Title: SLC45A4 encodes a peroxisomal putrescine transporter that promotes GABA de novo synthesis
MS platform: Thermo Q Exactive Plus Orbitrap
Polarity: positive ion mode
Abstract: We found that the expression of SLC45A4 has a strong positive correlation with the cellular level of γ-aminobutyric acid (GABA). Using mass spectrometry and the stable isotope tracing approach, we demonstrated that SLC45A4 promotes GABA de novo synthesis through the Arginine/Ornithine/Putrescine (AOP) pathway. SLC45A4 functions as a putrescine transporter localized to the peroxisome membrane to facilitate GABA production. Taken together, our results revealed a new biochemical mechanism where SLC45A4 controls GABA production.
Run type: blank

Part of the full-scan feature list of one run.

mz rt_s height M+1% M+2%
228.195 313 1.1e6 - -
391.284 313 4.4e5 - -
122.081 313 1.1e7 4 -
88.076 313 3.1e6 - -
118.086 313 2.1e6 6 -
239.127 313 1.1e6 - -
226.180 313 2.4e5 - -
88.113 314 1.3e6 7 -
104.071 314 3.4e5 - -
217.107 314 1.9e5 - -
140.082 314 2.0e5 - -
118.123 314 1.3e6 - -
149.060 315 2.3e5 - -
100.076 315 9.6e5 - -
163.075 316 6.1e5 - -
361.221 317 8.2e5 - -
277.128 318 3.9e5 - -
343.153 318 3.4e5 - -
264.253 318 2.0e5 - -
308.279 319 2.6e5 20 -
401.206 323 2.2e5 26 -
444.379 323 2.0e5 29 -
286.248 323 3.3e5 16 -
419.275 324 6.8e5 22 -
180.109 324 2.4e5 - -
130.159 325 4.3e5 9 -
104.107 330 1.7e6 5 -
113.164 330 4.6e5 - -
247.166 330 2.2e5 - -
101.071 333 2.1e5 - -
126.022 337 2.2e5 - -
182.031 338 2.3e6 - -
165.051 338 2.8e7 10 14
206.077 338 4.3e6 9 15
323.039 338 1.8e6 - -
124.024 338 1.5e6 5 -
185.021 338 8.2e5 - -
325.036 338 2.3e5 19 21
424.024 338 2.0e5 39 40
225.072 338 5.9e6 12 -
339.017 338 1.1e6 - -
307.062 338 9.8e5 28 28
125.025 338 1.9e5 - -
199.001 339 1.9e6 - -
282.013 339 7.3e5 - -
200.996 339 7.3e5 - -
342.034 339 3.3e5 - -
324.042 339 3.2e5 - -
227.069 340 8.8e5 - -
142.035 341 4.0e5 - -
136.104 356 2.6e5 14 -
309.041 357 2.5e5 - -
182.026 359 2.6e5 - -
154.005 360 2.8e5 - -
206.992 361 3.3e5 - -
175.001 361 2.7e5 - -
325.019 361 4.6e5 - -
204.016 361 2.2e5 - -
166.054 362 4.4e5 - -
265.051 362 2.1e5 - -
181.028 362 3.4e7 - -
184.045 362 3.6e6 - -
297.991 362 1.1e6 - -
199.999 362 8.8e5 - -
183.061 362 7.5e5 - -
222.055 363 5.5e6 - -
204.995 363 5.4e5 - -
185.045 363 3.9e5 - -
440.002 363 2.9e5 24 17
186.043 363 5.1e5 - -
106.087 365 3.9e5 - -
208.990 370 2.1e5 - -
244.066 370 3.1e5 - -
202.056 372 6.2e5 - -
196.952 373 2.1e5 - -
223.058 374 5.1e5 - -
241.049 374 1.0e7 - -
237.979 374 4.0e5 - -
260.044 376 1.2e6 - -
245.042 376 2.5e5 - -
219.017 377 1.9e5 - -
200.023 377 9.4e6 7 1
140.002 378 7.4e6 4 -
98.976 378 5.0e5 - -
157.108 378 3.1e5 - -
326.998 378 2.0e5 - -
183.024 378 2.8e5 - -
281.029 379 6.9e5 - -
358.012 379 2.9e5 - -
199.039 380 7.6e5 - -
218.033 380 7.4e5 - -
242.052 380 9.3e5 - -
158.996 380 3.9e5 - -
297.007 381 2.5e5 - -
239.019 387 3.8e5 - -
139.123 387 1.7e6 - -
299.970 388 2.6e5 - -
158.012 388 8.7e5 - -
262.981 397 6.3e5 8 -
247.003 397 4.2e5 12 -
338.967 397 3.6e5 - -
222.005 397 3.4e6 - -
104.993 397 9.6e5 - -
180.978 397 9.2e5 - -
206.027 398 1.3e6 - -
215.125 398 2.5e5 - -
105.043 398 2.3e5 - -
208.025 398 1.9e5 - -
166.051 398 1.8e6 - -
364.016 398 3.0e5 22 -
173.078 398 2.7e5 - -
322.989 398 2.1e5 - -
379.993 398 2.9e5 12 -
223.008 398 2.3e5 14 -
134.118 407 4.1e5 - -
95.078 410 2.7e5 - -
166.051 412 1.9e6 - -
146.117 412 3.2e5 9 -
166.051 422 1.7e6 - -
255.980 422 1.9e5 - -
340.996 422 3.8e5 - -
166.051 425 1.6e6 - -
406.279 443 3.3e5 - -
419.275 496 3.5e5 24 -
323.040 524 2.2e5 - -
226.072 533 3.4e5 - -
184.045 547 2.0e6 - -
166.052 547 1.5e6 12 -
185.045 549 2.1e5 - -
225.072 550 2.8e6 - -
183.061 550 5.1e5 - -
260.044 550 3.1e5 - -
227.069 550 4.1e5 - -
202.056 551 4.6e5 - -
186.043 551 2.9e5 - -
124.024 552 8.0e5 5 -
142.035 552 3.6e5 - -
136.062 570 6.5e5 - -
129.102 582 2.7e5 - -
383.203 616 2.5e5 21 -
419.274 673 3.5e5 - -
247.003 710 5.5e5 14 -
329.006 908 2.6e5 - -
302.973 914 1.9e5 - -
262.981 927 8.5e5 - -
184.045 942 5.7e5 - -
180.978 942 4.0e5 - -
218.033 942 2.1e5 - -
134.081 1024 5.3e5 - -
186.995 1074 1.9e5 - -
338.341 1075 2.0e5 29 -
261.109 1084 2.5e5 - -
168.946 1095 4.2e5 - -
234.917 1097 2.4e5 - -
128.953 1098 2.0e6 1 -
228.195 1133 2.6e5 - -
144.982 1135 2.8e5 - -
130.159 1170 6.1e5 10 -
144.927 1188 2.3e5 - -
107.967 1209 3.6e5 - -
102.128 1233 5.6e5 - -
88.113 1265 7.0e5 7 -
